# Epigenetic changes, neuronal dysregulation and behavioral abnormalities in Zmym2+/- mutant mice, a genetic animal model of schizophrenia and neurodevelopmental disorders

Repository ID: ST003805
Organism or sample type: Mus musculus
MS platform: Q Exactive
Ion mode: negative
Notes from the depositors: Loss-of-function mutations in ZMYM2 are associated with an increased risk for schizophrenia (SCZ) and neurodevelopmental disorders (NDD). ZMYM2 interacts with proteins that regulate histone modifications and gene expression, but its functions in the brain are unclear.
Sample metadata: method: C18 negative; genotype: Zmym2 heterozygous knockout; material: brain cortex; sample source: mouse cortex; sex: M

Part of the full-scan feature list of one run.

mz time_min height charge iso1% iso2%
330.963 0.64 7.6e5 - - -
734.795 0.64 7.3e5 - - -
334.918 0.64 4.6e5 - - -
764.785 0.64 3.8e5 - - -
664.849 0.64 3.7e5 - - -
736.754 0.65 2.5e6 1 17 37
346.937 0.65 1.9e6 1 7 8
834.731 0.65 6.4e5 - - -
596.862 0.65 5.5e5 - - -
292.965 0.65 4.0e5 - - -
752.767 0.65 3.9e5 - - -
836.689 0.65 1.1e6 1 26 53
566.872 0.65 7.6e5 - - -
818.757 0.65 5.8e5 - - -
722.778 0.65 5.2e5 - - -
512.901 0.65 4.8e5 - - -
249.963 0.65 3.8e5 - - -
514.859 0.66 2.9e6 1 10 24
598.820 0.66 2.4e6 1 11 29
430.898 0.66 2.0e6 1 9 15
682.782 0.66 1.9e6 1 10 37
262.976 0.66 1.8e6 - - -
582.846 0.66 1.8e6 1 12 23
820.715 0.66 1.5e6 1 24 48
666.807 0.66 1.4e6 - - -
194.988 0.66 1.1e6 - - -
528.874 0.66 8.5e5 - - -
612.836 0.66 8.4e5 - - -
460.887 0.66 6.7e5 - - -
376.926 0.66 6.5e5 - - -
680.823 0.66 5.2e5 - - -
444.913 0.66 4.6e5 - - -
780.760 0.66 4.6e5 - - -
798.691 0.66 3.9e5 - - -
378.885 0.66 2.8e6 1 6 24
752.728 0.66 2.8e6 1 14 48
294.923 0.66 2.7e6 1 6 17
446.872 0.66 2.6e6 1 10 21
614.794 0.66 2.4e6 1 9 34
768.702 0.66 2.2e6 1 14 55
546.807 0.66 2.1e6 - - -
462.846 0.66 1.9e6 1 9 29
698.756 0.66 1.5e6 1 11 40
766.743 0.66 1.3e6 - - -
784.675 0.66 1.1e6 1 18 57
532.831 0.66 9.5e5 - - -
544.848 0.66 8.6e5 - - -
548.804 0.66 7.8e5 - - -
628.810 0.66 6.8e5 - - -
714.730 0.66 6.7e5 - - -
768.741 0.66 5.5e5 - - -
696.798 0.66 5.5e5 - - -
392.900 0.66 5.1e5 - - -
476.861 0.66 4.6e5 - - -
712.772 0.66 4.4e5 - - -
360.953 0.66 3.9e5 - - -
546.846 0.66 3.6e5 - - -
756.725 0.66 3.0e5 - - -
142.975 0.67 1.8e6 - - -
700.714 0.67 1.7e6 1 10 51
630.768 0.67 1.2e6 - - -
782.718 0.67 1.0e6 1 17 49
210.962 0.67 1.0e6 - - -
632.727 0.67 7.7e5 - - -
550.763 0.67 7.0e5 - - -
716.726 0.67 4.0e5 - - -
688.737 0.67 3.3e5 - - -
644.784 0.67 3.3e5 - - -
520.814 0.67 2.9e5 - - -
464.804 0.67 2.2e6 1 7 33
394.858 0.67 9.3e5 - - -
478.820 0.67 5.9e5 - - -
562.781 0.67 5.5e5 - - -
632.766 0.67 5.3e5 - - -
560.823 0.67 5.1e5 - - -
604.775 0.67 3.8e5 - - -
308.939 0.67 3.4e5 - - -
396.856 0.67 3.0e5 - - -
452.827 0.67 2.8e5 - - -
212.920 0.67 2.8e6 - - -
548.765 0.67 1.7e6 - - -
557.901 0.67 1.6e6 - - -
589.849 0.67 1.5e6 - - -
641.862 0.67 1.3e6 - - -
473.940 0.67 1.2e6 - - -
725.824 0.67 1.2e6 - - -
310.897 0.67 1.1e6 - - -
741.798 0.67 9.8e5 - - -
389.979 0.67 9.6e5 - - -
809.786 0.67 8.0e5 - - -
625.888 0.67 7.1e5 - - -
587.890 0.67 6.9e5 - - -
709.850 0.67 6.8e5 - - -
825.760 0.67 6.7e5 - - -
793.812 0.67 6.5e5 - - -
541.927 0.67 5.7e5 - - -
743.796 0.67 5.7e5 - - -
671.851 0.67 5.3e5 - - -
503.930 0.67 4.7e5 - - -
811.785 0.67 4.7e5 - - -
571.916 0.67 4.7e5 - - -
605.823 0.67 4.5e5 - - -
716.690 0.67 4.3e5 - - -
727.822 0.67 4.1e5 - - -
519.903 0.67 4.1e5 - - -
435.942 0.67 4.1e5 - - -
214.919 0.67 4.0e5 - - -
559.900 0.67 3.8e5 - - -
536.788 0.67 3.6e5 - - -
823.802 0.67 3.2e5 - - -
620.749 0.67 3.0e5 - - -
339.963 0.67 2.9e5 - - -
226.936 0.67 2.8e5 - - -
337.966 0.68 2.5e6 - - -
421.927 0.68 2.4e6 1 12 21
405.953 0.68 2.3e6 1 9 13
573.875 0.68 2.2e6 1 11 28
321.992 0.68 2.2e6 - - -
489.914 0.68 1.9e6 - - -
505.887 0.68 1.8e6 - - -
657.836 0.68 1.5e6 1 15 40
353.939 0.68 1.1e6 - - -
673.810 0.68 1.0e6 - - -
437.901 0.68 9.5e5 - - -
254.004 0.68 9.5e5 - - -
238.030 0.68 8.0e5 - - -
306.018 0.68 7.2e5 - - -
591.846 0.68 6.5e5 - - -
521.861 0.68 6.4e5 - - -
507.886 0.68 6.1e5 - - -
655.877 0.68 5.9e5 - - -
757.772 0.68 5.7e5 - - -
491.912 0.68 4.9e5 - - -
643.861 0.68 4.7e5 - - -
675.808 0.68 4.6e5 - - -
419.969 0.68 4.5e5 - - -
739.839 0.68 4.3e5 - - -
759.770 0.68 3.9e5 - - -
269.978 0.68 3.6e5 - - -
457.966 0.68 3.3e5 - - -
827.758 0.68 3.3e5 - - -
782.882 0.68 3.0e5 - - -
463.011 0.68 3.0e5 - - -
601.881 0.68 1.2e6 - - -
194.103 0.68 1.1e6 - - -
206.103 0.68 5.9e5 - - -
243.075 0.68 3.6e5 - - -
188.015 0.68 3.5e5 - - -
478.984 0.68 3.0e5 - - -
242.078 0.69 1.7e6 1 14 -
227.101 0.69 9.7e5 - - -
288.083 0.69 3.7e5 - - -
172.958 0.69 3.5e5 - - -
483.008 0.69 3.1e5 - - -
156.028 0.69 1.7e6 - - -
215.039 0.69 1.5e6 - - -
112.051 0.69 1.4e6 - - -
241.091 0.69 1.4e6 - - -
316.084 0.69 9.7e5 - - -
551.099 0.69 9.3e5 - - -
478.060 0.69 6.8e5 - - -
257.066 0.69 5.4e5 - - -
450.060 0.69 5.1e5 - - -
232.924 0.69 3.9e5 - - -
250.011 0.69 3.8e5 - - -
154.947 0.69 3.5e5 - - -
308.062 0.70 2.9e6 - - -
305.068 0.70 2.5e6 2 23 -
324.036 0.70 2.3e6 - - -
89.043 0.70 2.1e6 - - -
254.088 0.70 1.6e6 - - -
268.103 0.70 1.5e6 - - -
379.230 0.70 1.4e6 - - -
256.091 0.70 1.2e6 - - -
271.102 0.70 1.0e6 - - -
266.088 0.70 6.6e5 - - -
289.115 0.70 6.2e5 - - -
633.123 0.70 5.9e5 - - -
649.099 0.70 5.3e5 - - -
463.036 0.70 4.8e5 - - -
533.104 0.70 4.5e5 - - -
230.114 0.70 3.1e5 - - -
292.058 0.70 2.9e6 - - -
328.127 0.70 2.8e6 - - -
314.096 0.70 2.7e6 - - -
293.032 0.70 2.5e6 - - -
308.032 0.70 2.3e6 - - -
315.071 0.70 2.3e6 - - -
261.131 0.70 2.1e6 - - -
402.150 0.70 1.9e6 - - -
276.131 0.70 1.5e6 - - -
307.114 0.70 1.4e6 - - -
330.070 0.70 1.3e6 - - -
291.131 0.70 1.3e6 - - -
154.062 0.70 1.3e6 - - -
309.046 0.70 1.3e6 - - -
109.041 0.70 1.2e6 - - -
590.265 0.70 1.1e6 - - -
575.266 0.70 1.1e6 - - -
334.125 0.70 1.0e6 - - -
